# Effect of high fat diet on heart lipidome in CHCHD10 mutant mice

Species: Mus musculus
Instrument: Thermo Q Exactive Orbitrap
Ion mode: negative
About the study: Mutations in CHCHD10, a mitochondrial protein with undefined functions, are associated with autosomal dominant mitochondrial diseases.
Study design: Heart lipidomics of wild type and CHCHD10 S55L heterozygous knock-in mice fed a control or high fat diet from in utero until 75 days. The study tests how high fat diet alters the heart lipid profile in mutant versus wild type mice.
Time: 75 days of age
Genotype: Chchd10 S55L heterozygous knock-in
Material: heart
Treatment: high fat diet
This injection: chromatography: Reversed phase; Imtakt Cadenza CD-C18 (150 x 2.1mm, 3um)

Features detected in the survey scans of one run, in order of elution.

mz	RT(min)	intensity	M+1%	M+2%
248.921	7.72	5.7e4	-	-
679.259	7.72	5.6e4	-	-
1071.661	7.74	3.4e5	62	-
1484.989	7.74	2.7e5	74	35
632.258	7.74	2.6e5	-	-
986.619	7.74	1.6e5	-	-
984.151	7.74	1.6e5	-	-
1506.969	7.74	1.3e5	-	-
1069.586	7.74	1.2e5	-	-
1053.602	7.74	1.1e5	-	-
700.246	7.74	1.0e5	-	-
494.325	7.74	1.0e5	-	-
1540.916	7.74	9.2e4	-	-
564.269	7.76	5.9e5	-	-
1486.905	7.76	3.7e5	78	40
625.231	7.76	2.6e5	44	-
1480.893	7.76	1.7e5	93	-
1046.596	7.76	1.4e5	-	-
822.426	7.76	1.3e5	-	-
694.226	7.76	8.8e4	-	-
1063.555	7.76	8.8e4	-	-
634.882	7.76	7.0e4	-	-
283.263	7.78	5.0e5	22	-
1014.537	7.78	4.0e5	52	22
1081.586	7.78	3.3e5	-	-
667.395	7.78	2.7e5	48	-
1045.579	7.78	2.6e5	-	-
480.030	7.78	2.3e5	17	-
570.279	7.78	1.7e5	-	-
1005.590	7.78	1.6e5	67	-
1498.863	7.78	1.3e5	-	-
1562.899	7.78	1.1e5	-	-
1082.528	7.78	9.4e4	-	-
999.582	7.80	4.2e5	67	27
231.932	7.80	3.0e5	-	-
580.234	7.80	2.8e5	35	-
543.304	7.80	2.4e5	-	-
672.336	7.80	2.4e5	41	-
564.287	7.80	2.0e5	-	-
1059.602	7.80	1.9e5	59	-
480.580	7.80	1.9e5	-	-
544.280	7.80	1.7e5	-	-
628.240	7.80	1.5e5	-	-
1113.566	7.80	1.2e5	-	-
1067.569	7.82	1.3e5	-	-
1495.853	7.82	1.2e5	146	-
610.267	7.84	6.1e5	32	-
581.261	7.84	2.0e5	25	-
1082.588	7.84	1.6e5	-	-
1482.897	7.84	1.2e5	-	-
1503.883	7.84	1.1e5	-	-
1083.531	7.84	1.0e5	-	-
1041.567	7.84	9.9e4	60	-
1051.596	7.86	5.8e5	53	-
538.268	7.86	4.1e5	32	29
1068.583	7.86	2.8e5	-	-
684.272	7.86	2.7e5	25	-
678.255	7.86	2.3e5	-	-
605.174	7.86	1.4e5	-	-
582.235	7.86	1.3e5	-	-
668.256	7.86	1.1e5	-	-
1136.568	7.86	9.8e4	-	-
693.220	7.86	8.9e4	-	-
673.366	7.86	8.7e4	-	-
1120.587	7.86	8.6e4	-	-
1047.600	7.86	8.2e4	-	-
473.307	7.86	7.9e4	-	-
1187.572	7.86	7.7e4	-	-
607.258	7.86	7.5e4	-	-
1097.555	7.86	7.1e4	-	-
600.269	7.88	4.2e5	35	-
1103.565	7.88	1.7e5	81	-
606.256	7.88	1.2e5	-	-
421.272	7.88	9.6e4	-	-
700.246	7.88	7.7e4	-	-
650.223	7.88	7.0e4	68	-
1088.648	7.88	6.8e4	-	-
607.172	7.88	6.7e4	-	-
248.922	7.88	5.8e4	-	-
242.176	7.88	5.3e4	-	-
637.354	7.90	1.2e5	-	-
752.260	7.90	8.1e4	-	-
309.171	7.90	6.1e4	-	-
650.949	7.90	6.0e4	-	-
574.313	7.90	5.7e4	-	-
514.166	7.92	2.5e5	40	-
633.276	7.92	2.2e5	31	-
746.243	7.92	6.8e4	-	-
608.253	7.92	5.4e4	-	-
685.246	7.94	8.2e4	-	-
463.289	7.94	8.0e4	29	-
701.263	7.94	7.8e4	50	-
475.163	7.94	5.9e4	-	-
736.244	7.94	5.3e4	-	-
585.352	7.96	2.2e5	-	-
582.378	7.96	9.9e4	37	-
704.338	7.98	1.0e5	37	-
622.375	8.00	9.0e4	37	-
653.342	8.00	5.7e4	-	-
494.326	8.02	7.8e4	31	-
623.350	8.04	5.4e4	46	-
552.368	8.06	1.9e5	34	7
649.367	8.10	3.9e5	38	-
648.391	8.14	2.1e5	39	6
621.372	8.14	8.5e4	-	-
576.333	8.22	2.4e5	34	-
549.316	8.22	7.0e4	32	46
998.169	8.24	5.7e4	29	-
722.463	8.26	6.4e4	41	-
554.383	8.28	1.3e5	30	-
599.368	8.28	5.6e4	36	-
494.326	8.32	6.6e4	36	-
946.350	8.36	4.6e5	57	21
575.330	8.36	3.2e5	-	-
451.164	8.36	2.3e5	24	37
929.361	8.36	1.6e5	59	20
675.382	8.36	1.5e5	45	10
709.399	8.36	1.4e5	48	44
558.154	8.36	1.3e5	30	-
539.353	8.36	1.2e5	30	-
577.326	8.36	1.1e5	31	-
494.161	8.36	1.0e5	27	-
919.332	8.36	9.3e4	66	51
473.283	8.36	8.2e4	34	-
417.214	8.36	6.9e4	37	-
586.360	8.36	6.3e4	17	-
449.163	8.36	6.0e4	30	-
439.209	8.36	5.4e4	22	-
490.167	8.38	3.2e5	33	8
433.191	8.38	1.4e5	27	-
388.211	8.38	8.8e4	19	-
481.113	8.38	8.2e4	25	-
403.159	8.38	7.3e4	29	-
519.151	8.38	7.2e4	26	54
752.396	8.38	6.9e4	48	-
387.210	8.38	6.9e4	-	-
508.213	8.38	6.0e4	-	-
367.264	8.38	6.0e4	-	-
501.179	8.38	6.0e4	-	-
479.113	8.38	5.3e4	-	-
478.114	8.38	5.3e4	-	-
481.333	8.40	1.2e5	30	-
337.311	8.46	7.5e4	23	-
652.262	8.46	7.2e4	39	-
549.293	8.48	5.4e5	23	6
600.290	8.48	4.5e5	30	7
929.638	8.48	2.5e5	43	19
562.292	8.48	2.0e5	25	-
584.275	8.48	2.0e5	31	-
951.620	8.48	1.8e5	55	14
668.278	8.48	1.8e5	29	-
522.273	8.48	1.7e5	28	29
617.282	8.48	1.5e5	25	-
594.273	8.48	1.4e5	27	-
616.264	8.48	9.2e4	-	-
662.261	8.48	8.7e4	33	-
526.412	8.48	7.3e4	36	-
590.261	8.48	7.3e4	26	32
684.250	8.48	6.8e4	-	-
1019.607	8.48	6.1e4	55	-
669.251	8.48	5.7e4	18	-
347.040	8.48	5.6e4	-	-
548.276	8.50	1.4e5	-	-
685.270	8.50	6.4e4	34	-
736.266	8.50	6.0e4	40	-
605.243	8.50	5.8e4	46	-
565.267	8.50	5.4e4	27	-
490.331	8.54	1.3e5	34	-
583.257	8.54	6.2e4	-	-
329.249	8.56	8.7e4	25	-
485.070	8.58	8.5e4	22	12
776.128	8.60	6.2e4	49	29
628.365	8.62	1.4e5	41	8
562.314	8.62	6.5e4	31	-
494.326	8.65	5.2e5	27	5
713.131	8.65	7.0e4	-	-
601.346	8.71	6.2e4	-	-
466.331	8.73	2.4e5	27	6
235.926	8.73	1.1e5	-	-
440.075	8.73	9.8e4	19	94
484.214	8.73	8.0e4	28	-
650.951	8.73	6.6e4	52	-
339.200	8.75	6.4e5	20	4
466.167	8.75	3.6e5	33	7
297.153	8.75	3.4e5	15	6
231.932	8.75	2.9e5	-	-
265.148	8.75	1.8e5	15	-
363.210	8.75	1.6e5	-	-
427.164	8.75	1.2e5	23	40
470.161	8.75	1.2e5	29	-
473.283	8.75	9.5e4	-	-
439.192	8.75	7.7e4	18	-
242.944	8.75	6.9e4	-	-
699.426	8.75	5.8e4	42	-
293.176	8.77	3.3e5	19	-
481.333	8.77	1.7e5	34	-
534.155	8.77	1.4e5	35	9
364.211	8.77	1.3e5	18	-
398.132	8.77	1.1e5	21	40
642.397	8.77	9.2e4	49	-
